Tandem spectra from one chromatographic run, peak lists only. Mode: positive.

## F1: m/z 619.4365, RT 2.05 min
59.058 1
88.080 1
88.114 12
89.117 3
119.086 1
263.118 1
266.979 3
531.265 3
532.281 3
559.366 2
589.292 2
601.460 2
617.472 1
619.430 100

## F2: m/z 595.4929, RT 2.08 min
95.081 3
184.072 9
185.114 4
277.212 5
279.233 15
295.225 3
316.201 3
317.112 15
335.289 3
375.352 7
391.355 3
405.369 25
417.326 7
419.350 6
419.401 3
423.368 3
429.351 3
433.358 4
435.346 13
447.388 9
463.355 5
463.376 7
510.372 6
523.464 3
532.340 3
535.318 8
535.364 8
537.401 4
541.463 10
542.473 5
559.466 54
560.476 44
575.632 4
577.478 100
577.522 6
578.485 16

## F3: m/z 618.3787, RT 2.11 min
88.113 29
531.270 3
616.410 1
618.375 100

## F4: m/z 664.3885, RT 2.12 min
105.072 3
116.105 2
133.097 2
184.073 3
259.165 4
265.107 4
295.123 5
407.244 2
517.217 7
527.298 7
531.276 5
535.231 11
573.274 3
591.299 4
647.207 3
647.356 90
664.388 100

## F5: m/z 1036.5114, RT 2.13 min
119.085 3
397.199 6
411.183 3
531.273 100
548.299 52
1036.505 55

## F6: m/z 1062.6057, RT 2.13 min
473.265 3
532.333 100
553.254 2
554.262 4
1062.605 48

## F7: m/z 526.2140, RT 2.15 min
89.060 2
133.085 4
177.110 2
223.052 8
279.111 3
321.027 2
327.201 10
335.169 3
397.057 7
453.118 28
509.182 100
509.401 9
526.210 14

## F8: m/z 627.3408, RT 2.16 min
59.062 1
97.076 27
133.088 1
139.122 5
295.225 1
301.139 2
312.220 1
348.175 1
567.386 2
591.225 2
592.454 3
610.282 2
610.481 2
627.341 100

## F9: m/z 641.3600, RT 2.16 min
59.068 1
111.051 1
111.091 49
153.133 1
153.141 3
301.142 1
493.214 2
531.246 2
531.277 4
581.348 7
588.435 1
623.439 2
641.356 100

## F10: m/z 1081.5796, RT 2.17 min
119.084 3
120.089 1
307.121 2
398.202 3
400.207 2
411.180 1
412.179 1
414.175 1
531.269 30
532.273 59
533.276 55
534.279 28
548.301 12
549.298 33
550.303 31
551.308 13
593.195 1
1081.571 100

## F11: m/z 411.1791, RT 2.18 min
59.066 2
79.058 3
81.070 2
83.051 2
105.067 3
111.047 4
133.063 76
135.078 5
223.168 2
243.096 3
243.110 3
277.108 5
296.182 7
304.695 17
308.157 3
310.169 30
327.073 2
351.187 3
351.200 14
351.220 23
351.285 2
393.341 9
394.355 3
411.180 100

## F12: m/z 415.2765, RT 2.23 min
119.085 9
295.194 100
296.199 2
313.205 4
355.216 19
355.247 8
415.281 40

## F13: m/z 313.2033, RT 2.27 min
91.056 17
149.022 23
205.084 5
239.071 4
295.195 100
313.208 10

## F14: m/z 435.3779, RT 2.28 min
59.062 100
80.949 30
117.010 11
121.099 8
135.018 16
147.017 27
165.031 24
183.041 48
187.144 7
229.000 85
291.234 12
377.114 7
377.129 15
377.192 42
377.210 39
377.262 18
389.348 32
399.328 79
403.307 14
417.336 55
417.360 21
418.245 14

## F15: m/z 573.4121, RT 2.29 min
217.047 5
261.054 8
289.150 4
317.190 5
317.238 7
339.258 7
387.318 13
453.185 100
459.345 18
513.107 5
513.222 18
513.327 38
532.158 10
537.426 12
555.414 5
555.434 55

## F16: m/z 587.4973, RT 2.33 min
59.061 14
95.092 9
133.091 12
134.083 12
233.079 16
236.215 8
246.231 21
263.234 14
264.241 10
272.226 13
279.230 15
280.232 9
281.240 24
281.256 18
282.253 53
290.241 18
298.243 17
299.256 21
299.265 7
300.275 20
306.179 7
309.127 32
309.212 10
317.268 60
318.273 28
318.287 16
373.234 31
373.250 16
374.227 10
374.245 8
527.283 22
527.330 18
534.458 53
552.467 83
570.450 14
570.482 100

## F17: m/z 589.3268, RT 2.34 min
59.063 12
311.255 6
531.274 1
553.446 1
587.439 1
587.547 1
589.326 100

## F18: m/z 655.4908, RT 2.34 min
59.063 10
125.109 3
301.141 57
301.211 53
325.208 4
377.198 2
377.265 100
399.246 12
595.303 2
595.352 4
619.427 3
619.463 3
637.316 7
637.400 4
638.295 3
638.323 2

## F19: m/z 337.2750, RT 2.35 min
59.063 100
81.072 3
263.244 4
279.098 3
296.197 6

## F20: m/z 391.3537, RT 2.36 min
57.072 2
59.060 3
71.087 4
113.133 3
121.030 2
149.023 100
167.034 13
261.148 2
279.158 10
391.359 19

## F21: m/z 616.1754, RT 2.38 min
335.209 1
337.226 2
338.231 1
498.133 1
498.155 1
557.167 9
580.477 1
597.448 1
599.493 1
614.197 1
616.173 100

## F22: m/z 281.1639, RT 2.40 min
95.086 2
121.028 3
122.031 2
123.033 3
149.022 52
150.026 81
151.028 100
205.083 2
206.091 9
207.091 20
281.166 28

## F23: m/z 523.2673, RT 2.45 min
59.062 13
121.100 1
123.123 2
145.106 2
184.072 13
185.070 1
185.081 1
235.148 1
263.223 3
307.254 2
321.217 3
331.135 2
331.147 1
345.293 3
359.297 1
373.324 1
379.280 3
403.215 41
407.320 2
407.385 2
463.138 2
463.187 4
463.223 10
463.259 3
463.327 4
469.394 9
469.410 6
487.397 3
487.415 4
492.804 2
505.336 6
505.422 34
506.368 6
521.735 2
523.272 100

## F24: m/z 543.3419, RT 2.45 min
86.098 1
104.108 6
162.946 1
236.984 1
240.100 1
316.947 1
321.240 2
323.233 1
328.203 1
329.208 2
330.214 1
341.307 2
373.199 1
447.219 1
459.214 3
459.242 1
483.213 1
503.235 1
504.796 1
506.290 2
506.310 1
506.361 11
507.375 1
508.442 1
513.806 4
525.391 1
525.437 1
526.447 1
541.610 2
543.345 100

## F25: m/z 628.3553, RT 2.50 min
104.108 10
133.086 3
295.226 5
371.238 2
415.253 6
465.234 24
487.280 38
546.351 100
557.448 3
568.332 16
593.479 8
611.482 18
628.353 77

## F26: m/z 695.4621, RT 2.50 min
59.062 2
104.108 6
262.081 4
412.190 4
546.337 2
546.364 2
554.336 100
554.840 8
561.150 5
562.319 4
580.535 44
605.191 3
635.188 5
635.418 6
635.458 13
695.466 58

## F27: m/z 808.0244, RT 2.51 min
104.108 2
487.277 17
546.349 100
808.022 29

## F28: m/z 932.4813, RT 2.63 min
581.240 9
637.304 100
654.331 58
932.484 20

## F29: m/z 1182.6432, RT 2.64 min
487.280 5
545.417 10
546.352 100
546.429 4
1182.648 99

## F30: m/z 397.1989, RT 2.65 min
91.062 4
95.048 3
107.088 3
119.086 47
129.059 2
133.063 2
133.071 3
133.082 1
135.079 5
145.100 3
157.105 2
171.120 2
199.107 1
207.101 4
263.128 26
296.211 2
315.227 7
337.194 2
379.309 3
397.198 100

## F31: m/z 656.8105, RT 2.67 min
337.021 2
393.088 2
525.181 4
526.185 4
527.189 8
581.239 17
582.247 8
583.249 37
637.303 55
638.311 4
639.313 100
640.314 9
648.298 3
654.327 7
656.808 17

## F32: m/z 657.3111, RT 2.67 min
527.184 3
528.193 4
581.241 7
582.245 5
583.248 9
584.250 27
637.302 21
638.307 16
639.309 8
640.315 100
654.327 2
655.338 3

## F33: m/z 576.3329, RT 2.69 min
119.085 23
133.064 5
135.079 2
263.128 7
307.111 2
397.205 12
404.359 4
411.181 6
462.344 3
531.271 100
558.460 16
576.331 78

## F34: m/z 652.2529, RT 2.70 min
184.076 7
322.221 3
579.219 3
635.284 100
635.420 4
637.286 6

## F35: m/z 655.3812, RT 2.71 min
393.086 2
525.179 4
526.183 9
581.242 10
582.244 29
637.304 6
638.306 100

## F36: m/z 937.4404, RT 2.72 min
301.140 37
659.284 94
937.436 100

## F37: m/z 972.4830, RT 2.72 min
581.240 11
637.304 100
638.307 5
654.329 36
972.477 38

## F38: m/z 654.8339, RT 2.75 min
337.023 4
393.086 4
469.115 2
525.180 13
581.242 45
582.244 8
637.304 100
638.309 29

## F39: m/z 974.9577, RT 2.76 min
337.288 2
338.209 2
531.265 2
581.227 2
581.264 5
637.298 73
638.298 6
643.315 2
644.290 4
644.345 4
654.323 16
655.304 2
659.246 5
659.286 55
660.295 4
660.310 2
697.369 3
966.475 2
974.954 100

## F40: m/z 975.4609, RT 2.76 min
59.051 1
89.057 2
133.089 1
147.106 3
298.985 1
339.140 2
339.255 2
531.278 2
616.179 3
637.292 25
637.329 6
638.286 12
638.307 3
638.337 4
645.320 4
645.440 1
654.311 6
654.336 9
655.342 1
659.278 21
659.316 4
660.251 1
660.273 5
660.311 6
661.444 1
697.388 6
855.470 1
915.322 3
915.354 2
915.418 2
915.563 1
945.285 1
966.928 1
975.455 100

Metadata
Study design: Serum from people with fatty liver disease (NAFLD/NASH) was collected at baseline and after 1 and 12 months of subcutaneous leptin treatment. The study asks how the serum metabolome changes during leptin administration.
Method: positive mode QTOF
Run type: pooled QC
Dataset: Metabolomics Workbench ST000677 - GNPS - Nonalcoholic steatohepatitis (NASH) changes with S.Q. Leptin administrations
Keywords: Metabolomics Workbench, ST000677, MS analysis
